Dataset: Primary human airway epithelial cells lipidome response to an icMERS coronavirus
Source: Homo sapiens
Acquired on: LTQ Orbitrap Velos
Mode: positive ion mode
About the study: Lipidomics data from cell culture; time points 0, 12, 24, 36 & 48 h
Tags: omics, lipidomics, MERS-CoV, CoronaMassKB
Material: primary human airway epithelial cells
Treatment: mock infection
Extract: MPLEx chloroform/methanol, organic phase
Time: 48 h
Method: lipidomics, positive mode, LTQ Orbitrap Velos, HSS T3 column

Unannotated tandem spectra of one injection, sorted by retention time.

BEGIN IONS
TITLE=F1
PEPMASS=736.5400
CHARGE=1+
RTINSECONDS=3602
184.073 51
185.076 12
186.077 4
266.284 100
292.299 28
294.314 4
495.266 7
551.328 12
607.387 11
608.390 2
612.568 5
END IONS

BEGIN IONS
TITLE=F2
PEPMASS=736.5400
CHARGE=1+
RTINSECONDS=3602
184.090 24
185.092 5
186.158 2
266.309 65
267.094 3
292.351 14
420.490 3
595.764 3
607.605 5
612.641 24
663.587 100
664.622 15
676.720 3
693.738 3
701.774 9
718.465 5
719.533 5
END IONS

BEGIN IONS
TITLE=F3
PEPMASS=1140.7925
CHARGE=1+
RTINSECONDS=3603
636.868 29
637.705 10
643.690 10
654.624 98
670.570 10
780.899 29
859.889 7
866.585 11
942.909 40
961.132 16
967.274 9
978.831 100
979.750 33
982.919 18
1057.666 9
1059.893 61
1098.177 14
1098.831 14
END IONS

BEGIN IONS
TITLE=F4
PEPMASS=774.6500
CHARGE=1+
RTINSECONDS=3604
184.049 75
185.060 10
631.721 9
632.724 17
633.704 100
731.609 3
755.826 4
756.800 12
END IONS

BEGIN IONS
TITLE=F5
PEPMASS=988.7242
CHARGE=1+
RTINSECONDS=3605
628.726 4
646.701 32
808.773 12
826.184 4
826.935 5
908.723 4
931.142 4
952.993 2
954.097 2
970.317 6
970.974 100
END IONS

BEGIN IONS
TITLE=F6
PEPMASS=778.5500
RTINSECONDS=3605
386.305 5
387.361 18
388.311 7
389.429 13
390.357 42
392.368 32
418.394 12
512.466 6
636.746 8
637.708 18
654.780 12
663.577 8
720.674 6
733.594 7
734.698 100
735.678 61
743.758 7
760.785 17
END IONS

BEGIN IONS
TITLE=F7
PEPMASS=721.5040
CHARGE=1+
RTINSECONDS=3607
184.083 100
394.702 3
397.143 8
464.490 6
465.361 7
578.818 9
579.789 26
580.793 31
624.039 5
645.744 5
647.851 4
648.566 3
663.635 19
664.592 30
702.987 5
704.172 3
704.974 3
END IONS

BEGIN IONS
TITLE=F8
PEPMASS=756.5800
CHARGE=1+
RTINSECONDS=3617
266.259 3
267.266 3
364.309 79
365.288 100
366.285 52
391.366 22
392.365 49
393.328 38
394.314 4
615.676 9
737.669 5
738.680 38
END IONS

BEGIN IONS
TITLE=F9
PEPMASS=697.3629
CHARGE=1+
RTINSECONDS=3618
305.352 17
323.374 100
340.069 25
340.672 2
678.577 4
680.323 76
END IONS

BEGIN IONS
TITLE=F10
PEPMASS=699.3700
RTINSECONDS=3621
209.220 2
323.354 81
324.326 37
325.365 45
340.032 12
341.128 12
342.064 19
681.195 19
682.340 100
END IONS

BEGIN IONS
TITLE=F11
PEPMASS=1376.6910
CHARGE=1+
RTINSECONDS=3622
676.714 28
922.993 21
986.342 31
1009.895 52
1010.931 100
1108.998 32
1172.925 37
1173.876 72
1174.964 24
1317.082 31
END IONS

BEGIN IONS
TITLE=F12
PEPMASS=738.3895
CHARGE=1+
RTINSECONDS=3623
95.086 3
97.101 3
109.101 2
120.966 3
164.009 2
264.268 4
266.284 100
267.287 89
268.291 10
292.301 2
294.315 13
295.318 14
296.321 3
495.263 3
END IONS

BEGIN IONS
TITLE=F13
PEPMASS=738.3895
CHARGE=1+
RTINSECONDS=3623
266.332 100
294.358 27
390.386 8
421.479 4
558.689 12
583.863 4
597.665 5
607.531 8
612.689 3
613.710 3
614.755 4
663.527 99
664.450 8
665.580 3
694.899 12
695.675 44
719.976 5
720.825 12
END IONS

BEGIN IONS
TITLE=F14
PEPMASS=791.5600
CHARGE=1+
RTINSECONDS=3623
124.999 3
184.073 100
185.076 32
186.077 22
187.081 2
264.268 2
END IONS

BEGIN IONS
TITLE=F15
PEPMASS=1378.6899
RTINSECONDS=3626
335.291 6
406.353 8
585.193 3
730.553 5
773.624 3
891.757 6
964.969 8
970.148 8
1014.962 100
1060.159 11
1107.192 8
1177.052 65
1319.448 8
1334.334 7
1362.158 6
END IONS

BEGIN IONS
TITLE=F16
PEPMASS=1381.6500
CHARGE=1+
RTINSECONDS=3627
288.055 6
388.119 11
462.127 5
525.595 6
602.886 6
740.843 6
986.902 7
1014.738 21
1015.741 100
1016.744 30
1059.914 6
1074.705 7
1079.539 6
1177.793 27
1218.965 7
1297.817 9
1298.956 9
1320.788 6
END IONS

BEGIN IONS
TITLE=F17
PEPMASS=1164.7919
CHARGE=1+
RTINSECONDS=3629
532.478 4
538.358 5
562.161 2
660.762 3
678.895 28
826.809 2
840.949 12
921.223 2
990.908 5
1002.076 3
1003.151 21
1129.451 2
1147.166 9
1164.807 100
END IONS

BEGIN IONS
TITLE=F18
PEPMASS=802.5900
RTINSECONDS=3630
184.107 17
412.329 8
493.387 2
511.409 4
661.735 13
679.711 8
759.662 100
760.355 3
END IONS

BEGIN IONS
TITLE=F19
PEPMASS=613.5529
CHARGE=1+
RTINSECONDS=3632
279.263 12
296.331 3
307.310 4
324.379 5
355.103 7
356.124 12
357.102 16
358.102 16
482.574 3
496.572 3
501.423 11
538.686 4
552.859 3
557.474 100
558.383 3
594.741 18
595.655 23
596.449 4
END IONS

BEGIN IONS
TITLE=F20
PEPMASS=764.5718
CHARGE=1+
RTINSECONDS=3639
184.076 33
185.063 11
186.111 4
292.340 28
293.308 26
294.318 7
579.693 19
584.758 3
623.777 19
640.766 4
641.607 7
663.544 11
664.638 10
665.573 23
721.579 100
722.349 4
746.675 10
747.767 3
END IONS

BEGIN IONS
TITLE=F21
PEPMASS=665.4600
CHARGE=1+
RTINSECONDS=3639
282.278 5
300.288 3
352.392 2
440.205 11
441.207 8
495.263 12
496.268 71
497.271 100
551.332 3
552.331 43
553.333 90
608.394 7
609.394 29
END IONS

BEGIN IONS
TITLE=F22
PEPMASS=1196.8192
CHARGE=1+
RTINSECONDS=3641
472.705 10
634.894 24
693.100 17
710.015 18
710.937 77
750.752 13
814.950 33
862.986 14
873.123 31
885.340 11
958.705 18
1033.987 12
1034.963 100
1036.914 12
1080.161 13
1120.981 33
1141.471 16
1179.008 54
END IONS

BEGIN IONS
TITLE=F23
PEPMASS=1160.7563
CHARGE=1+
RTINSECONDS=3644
998.135 7
998.914 100
999.906 9
END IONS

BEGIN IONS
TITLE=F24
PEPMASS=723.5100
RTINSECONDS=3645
184.056 10
185.143 4
371.085 100
372.059 41
373.156 36
582.712 3
598.636 3
599.697 21
625.654 11
663.503 25
664.583 38
665.698 4
667.580 7
679.560 11
680.741 6
704.862 13
705.660 25
706.578 17
END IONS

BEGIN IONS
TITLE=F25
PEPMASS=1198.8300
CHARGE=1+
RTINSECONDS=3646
588.324 25
638.450 25
641.713 21
693.864 27
711.788 42
712.898 59
843.563 25
874.511 61
1018.831 32
1036.841 59
1037.895 56
1095.903 36
1118.040 19
1139.068 28
1169.167 35
1181.013 100
1181.999 31
1182.838 22
END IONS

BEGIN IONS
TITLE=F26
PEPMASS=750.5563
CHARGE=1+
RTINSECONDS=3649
183.996 100
184.993 23
186.107 4
292.301 2
361.372 7
390.267 25
412.342 6
587.741 3
609.665 14
626.789 3
627.761 2
663.477 10
690.609 2
706.929 9
707.614 78
708.700 2
732.755 10
733.691 3
END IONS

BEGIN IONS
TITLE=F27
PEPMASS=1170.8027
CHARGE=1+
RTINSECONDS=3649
385.132 11
544.661 12
629.785 12
666.805 26
682.908 14
683.906 27
684.787 75
768.046 14
811.044 21
846.934 30
973.065 11
991.030 12
1009.086 100
1009.948 22
1097.061 11
1111.331 11
1153.024 38
1154.243 11
END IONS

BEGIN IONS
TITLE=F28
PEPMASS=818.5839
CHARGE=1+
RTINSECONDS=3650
120.966 3
146.982 3
156.138 100
164.008 5
179.982 3
184.073 88
185.077 12
186.078 9
373.240 8
441.208 2
633.575 11
655.558 3
677.546 9
720.505 3
759.520 3
775.518 2
END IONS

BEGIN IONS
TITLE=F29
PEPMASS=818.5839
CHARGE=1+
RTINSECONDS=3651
184.012 3
631.702 5
632.676 6
633.664 100
634.416 4
663.599 8
677.725 4
695.446 2
720.633 2
759.658 4
775.654 11
800.962 2
END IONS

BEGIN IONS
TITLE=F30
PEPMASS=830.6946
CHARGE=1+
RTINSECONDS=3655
184.036 100
646.740 18
667.740 8
668.812 15
669.784 34
670.693 2
813.870 15
END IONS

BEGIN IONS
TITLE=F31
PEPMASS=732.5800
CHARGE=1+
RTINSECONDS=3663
184.031 25
339.400 8
340.306 9
341.401 3
364.302 89
365.296 100
366.312 31
367.359 26
368.358 39
369.348 15
390.374 2
391.400 3
392.332 31
393.326 40
394.321 14
419.459 4
713.729 44
714.708 36
END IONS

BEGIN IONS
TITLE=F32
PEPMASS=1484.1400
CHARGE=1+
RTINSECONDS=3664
339.391 3
363.335 8
364.301 15
367.416 5
391.419 3
392.299 37
589.719 9
613.616 14
712.749 3
729.002 3
730.637 71
736.761 3
752.809 4
753.944 12
754.693 100
976.829 17
981.017 17
1004.802 5
END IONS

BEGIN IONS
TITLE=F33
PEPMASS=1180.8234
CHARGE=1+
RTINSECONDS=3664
377.223 18
498.550 31
528.440 17
558.406 23
578.528 15
694.831 60
744.426 21
792.724 21
828.851 14
838.997 21
857.212 43
862.787 24
1001.053 17
1001.842 26
1019.001 54
1032.186 15
1106.953 25
1163.105 100
END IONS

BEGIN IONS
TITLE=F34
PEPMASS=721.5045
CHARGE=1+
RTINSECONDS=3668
184.069 100
185.026 6
284.051 5
410.442 5
483.496 5
565.846 5
579.831 14
580.715 33
604.069 5
647.659 4
661.552 8
663.794 12
664.684 8
668.771 4
685.795 8
702.800 12
703.934 11
704.590 8
END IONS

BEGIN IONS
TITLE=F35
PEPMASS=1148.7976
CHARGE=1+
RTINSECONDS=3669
278.253 29
446.489 25
503.823 42
519.294 24
522.435 88
524.402 46
544.810 33
546.642 95
604.715 60
632.212 62
646.894 50
774.965 25
801.135 28
938.882 27
973.067 27
986.866 99
1119.000 56
1131.114 100
END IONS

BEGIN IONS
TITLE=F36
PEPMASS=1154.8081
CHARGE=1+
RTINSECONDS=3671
498.422 51
538.468 11
550.415 9
580.361 10
650.784 13
668.997 71
727.513 20
787.054 11
795.007 13
823.856 18
829.979 18
830.842 37
856.851 20
945.037 23
993.050 100
1037.476 9
1121.216 10
1138.039 8
END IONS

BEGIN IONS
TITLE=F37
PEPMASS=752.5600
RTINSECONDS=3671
95.085 4
120.966 22
121.101 3
135.117 4
145.997 8
164.008 63
279.268 6
307.299 11
361.273 3
363.288 14
390.276 3
414.273 3
441.236 10
469.268 4
589.554 22
611.535 17
709.513 100
752.554 31
END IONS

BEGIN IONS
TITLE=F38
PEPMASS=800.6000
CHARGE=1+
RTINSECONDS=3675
184.064 12
657.791 8
658.843 14
659.702 100
660.438 5
END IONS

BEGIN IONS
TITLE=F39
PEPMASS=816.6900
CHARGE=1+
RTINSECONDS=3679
125.000 3
184.073 100
185.077 16
186.077 11
END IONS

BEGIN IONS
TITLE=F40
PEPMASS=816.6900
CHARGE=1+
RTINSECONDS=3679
184.058 100
185.065 27
186.123 16
187.181 2
631.687 13
798.355 4
798.957 23
END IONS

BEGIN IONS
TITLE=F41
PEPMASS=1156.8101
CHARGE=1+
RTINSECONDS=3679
313.384 11
434.452 25
527.461 8
537.297 11
605.670 20
640.619 18
650.811 9
669.824 21
670.904 23
800.779 9
831.719 18
917.043 10
994.978 100
995.910 14
1000.907 8
1114.179 8
1125.140 21
1139.879 22
END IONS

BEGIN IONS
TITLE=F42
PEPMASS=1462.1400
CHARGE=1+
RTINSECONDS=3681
339.404 7
340.383 12
392.317 40
393.361 25
394.342 9
463.480 5
589.768 6
590.728 11
591.808 17
713.878 4
729.860 4
730.708 50
731.738 100
732.736 62
955.148 4
980.999 5
982.103 18
983.133 26
END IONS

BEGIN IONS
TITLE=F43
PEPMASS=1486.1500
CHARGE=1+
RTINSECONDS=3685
339.373 6
364.321 6
367.381 9
390.309 22
392.311 27
393.353 3
418.314 7
589.569 8
615.736 15
712.748 5
730.680 59
732.652 4
738.635 5
754.718 6
755.791 12
756.695 100
979.069 18
1007.014 24
END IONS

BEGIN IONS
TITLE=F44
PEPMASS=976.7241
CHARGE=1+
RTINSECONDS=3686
533.581 11
634.730 17
651.863 6
652.783 5
760.929 3
789.621 4
796.784 10
817.858 5
845.071 3
900.961 7
916.622 6
917.865 5
919.031 8
940.889 4
942.073 5
944.839 5
958.914 100
959.862 9
END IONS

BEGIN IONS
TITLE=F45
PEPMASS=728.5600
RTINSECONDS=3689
339.359 23
364.357 20
365.382 9
390.335 100
391.008 7
392.358 7
587.678 3
710.703 16
END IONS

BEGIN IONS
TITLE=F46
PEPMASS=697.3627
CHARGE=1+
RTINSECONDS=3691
311.341 49
312.299 11
323.335 53
340.001 13
641.686 2
660.869 10
661.829 5
678.770 100
679.784 56
680.442 35
END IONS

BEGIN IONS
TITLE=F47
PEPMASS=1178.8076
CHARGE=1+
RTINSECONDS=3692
510.345 8
595.781 5
675.250 7
684.987 6
692.828 26
788.622 9
791.697 6
792.606 7
855.015 5
1015.047 13
1015.977 19
1016.947 100
1018.240 15
1021.062 10
1038.965 9
1139.190 6
1160.573 7
1162.068 6
END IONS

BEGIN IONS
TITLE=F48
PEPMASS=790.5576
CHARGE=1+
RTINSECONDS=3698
184.066 22
185.029 6
605.677 100
606.430 5
747.674 11
771.839 3
END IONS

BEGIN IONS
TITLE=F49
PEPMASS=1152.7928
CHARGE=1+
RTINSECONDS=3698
443.427 5
539.851 6
550.350 4
566.714 5
630.731 18
666.794 100
682.912 5
747.732 5
775.161 7
810.564 5
827.962 6
828.899 11
870.860 5
991.022 38
1029.624 6
1093.066 14
1117.304 8
1135.115 8
END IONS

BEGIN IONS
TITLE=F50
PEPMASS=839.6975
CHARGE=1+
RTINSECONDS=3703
184.090 59
469.709 3
632.700 2
654.547 3
656.712 7
762.707 2
779.874 6
780.746 100
781.385 4
792.819 4
821.845 19
END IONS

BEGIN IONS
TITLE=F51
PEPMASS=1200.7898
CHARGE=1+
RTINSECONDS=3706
1038.918 100
1039.911 23
END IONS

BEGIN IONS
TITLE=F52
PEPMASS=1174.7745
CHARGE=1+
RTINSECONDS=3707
1012.923 100
1013.887 22
END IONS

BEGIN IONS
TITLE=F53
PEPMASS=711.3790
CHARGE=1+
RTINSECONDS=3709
264.214 2
292.314 3
311.331 3
319.320 19
337.330 100
339.981 23
577.627 3
590.787 3
591.690 3
612.609 9
613.736 3
655.564 2
692.896 17
694.229 68
END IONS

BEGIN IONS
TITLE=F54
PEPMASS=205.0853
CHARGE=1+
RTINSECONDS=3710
105.117 8
107.147 5
134.113 5
135.116 8
137.072 8
146.186 11
149.031 100
159.148 10
162.125 8
163.099 29
164.075 61
174.116 16
177.206 27
187.148 34
END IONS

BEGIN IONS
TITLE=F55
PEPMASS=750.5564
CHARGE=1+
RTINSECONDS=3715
163.973 3
184.026 26
185.051 3
361.274 10
364.394 5
390.378 28
412.328 10
587.693 6
607.672 5
608.772 4
609.659 38
626.673 80
627.672 8
652.778 5
706.620 5
707.628 100
732.079 5
732.787 13
END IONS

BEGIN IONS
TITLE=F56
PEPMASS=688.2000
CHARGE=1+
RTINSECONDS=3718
149.045 39
151.041 19
221.084 28
223.080 21
225.043 28
227.039 24
239.095 18
343.015 40
356.069 21
357.067 50
358.067 22
359.031 34
360.028 36
361.025 100
362.026 39
363.023 41
431.085 32
433.084 24
END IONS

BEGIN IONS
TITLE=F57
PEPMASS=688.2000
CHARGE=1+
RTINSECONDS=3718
223.071 2
341.093 6
342.064 7
343.040 16
344.029 8
345.049 6
355.118 7
356.102 8
357.103 20
358.096 11
359.091 9
429.136 17
430.166 30
431.155 100
432.139 66
433.125 74
447.208 3
671.232 3
END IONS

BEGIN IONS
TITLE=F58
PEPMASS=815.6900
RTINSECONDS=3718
184.082 100
185.045 27
186.019 7
629.841 2
630.706 26
757.756 4
797.838 26
END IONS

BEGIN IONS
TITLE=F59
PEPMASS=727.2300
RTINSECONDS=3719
363.317 27
364.296 100
365.302 23
388.439 3
390.379 21
391.397 5
392.300 5
667.659 4
668.627 2
683.592 7
684.728 3
708.671 17
709.717 11
END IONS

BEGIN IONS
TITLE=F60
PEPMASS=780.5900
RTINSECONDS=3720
364.332 3
389.408 33
390.385 90
391.425 33
392.372 100
393.061 6
414.360 3
415.344 3
418.394 11
420.403 4
638.677 5
639.694 6
656.734 7
721.630 6
735.754 4
736.706 61
737.708 35
762.695 35
END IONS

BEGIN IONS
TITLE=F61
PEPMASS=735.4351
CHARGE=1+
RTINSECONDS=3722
184.068 26
185.116 2
322.023 24
361.399 32
378.785 6
379.426 100
467.408 3
593.747 4
615.792 3
637.640 10
716.727 4
717.862 15
718.527 31
END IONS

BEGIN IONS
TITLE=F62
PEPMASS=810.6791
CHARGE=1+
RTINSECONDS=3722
95.085 2
120.966 4
125.000 3
146.981 36
184.073 100
207.998 25
264.268 11
603.534 6
605.547 13
625.515 3
626.581 5
627.590 37
751.589 12
END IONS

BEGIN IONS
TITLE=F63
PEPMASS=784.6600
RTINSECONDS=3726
95.085 3
97.101 3
184.073 100
264.268 3
365.271 3
365.301 4
366.307 5
367.311 3
390.275 3
391.280 5
392.294 3
393.335 15
394.339 26
395.342 18
419.350 7
420.354 14
421.358 12
643.606 10
END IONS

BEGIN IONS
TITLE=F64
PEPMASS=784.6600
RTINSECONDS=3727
184.030 13
364.311 19
365.326 27
366.313 14
390.347 35
391.318 51
392.328 35
393.364 17
394.388 19
395.392 12
418.365 7
419.381 19
420.414 22
421.404 11
604.712 8
643.693 100
725.637 10
766.763 63
END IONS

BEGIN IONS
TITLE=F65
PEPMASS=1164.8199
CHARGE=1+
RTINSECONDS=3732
310.318 13
534.336 19
561.396 17
564.449 23
577.513 25
629.973 17
657.835 16
660.768 27
773.762 13
829.023 22
841.957 15
981.037 19
1002.685 31
1019.058 21
1080.077 15
1102.517 22
1147.057 100
1147.912 35
END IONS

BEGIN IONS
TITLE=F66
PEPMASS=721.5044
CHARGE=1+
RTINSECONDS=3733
184.012 100
185.102 9
371.031 6
483.515 5
537.610 7
578.690 4
579.675 27
580.644 31
623.788 5
660.749 7
661.756 9
662.866 4
663.738 5
665.682 4
686.918 4
702.719 29
703.711 37
704.757 18
END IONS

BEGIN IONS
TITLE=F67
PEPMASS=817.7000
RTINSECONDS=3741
184.044 100
185.035 23
186.011 6
631.716 3
632.678 44
799.815 14
END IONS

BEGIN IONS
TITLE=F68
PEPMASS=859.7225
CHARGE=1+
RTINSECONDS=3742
184.009 100
674.713 17
801.729 3
841.842 14
END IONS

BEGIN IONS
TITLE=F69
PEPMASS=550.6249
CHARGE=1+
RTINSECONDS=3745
284.294 2
550.633 100
END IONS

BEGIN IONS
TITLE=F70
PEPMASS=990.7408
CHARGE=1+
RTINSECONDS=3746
437.496 27
547.600 100
585.594 13
595.120 8
595.724 29
608.093 8
629.310 9
666.935 19
803.948 10
844.576 13
909.340 9
913.454 10
930.841 16
932.991 31
944.666 20
956.247 11
972.923 69
974.093 23
END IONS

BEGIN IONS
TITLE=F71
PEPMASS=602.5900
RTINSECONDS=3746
252.268 12
264.268 100
282.279 20
584.575 4
602.585 7
END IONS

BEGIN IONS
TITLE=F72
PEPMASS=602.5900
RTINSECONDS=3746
264.298 76
265.089 3
282.319 7
338.414 3
380.409 3
572.694 16
584.668 100
585.540 5
END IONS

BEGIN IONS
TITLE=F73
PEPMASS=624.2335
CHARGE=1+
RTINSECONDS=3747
149.045 48
167.055 19
207.032 2
209.011 4
221.084 100
225.042 86
227.022 5
239.094 64
281.050 21
295.102 46
299.061 40
313.113 8
341.017 2
355.069 9
359.027 5
369.121 15
END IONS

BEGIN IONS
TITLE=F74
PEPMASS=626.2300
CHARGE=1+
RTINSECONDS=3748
149.045 60
167.055 24
221.084 100
222.084 24
223.081 38
225.042 90
226.042 26
227.039 37
239.094 62
240.095 17
241.091 29
281.050 15
295.102 28
296.103 14
297.100 30
299.061 31
301.058 27
371.119 13
END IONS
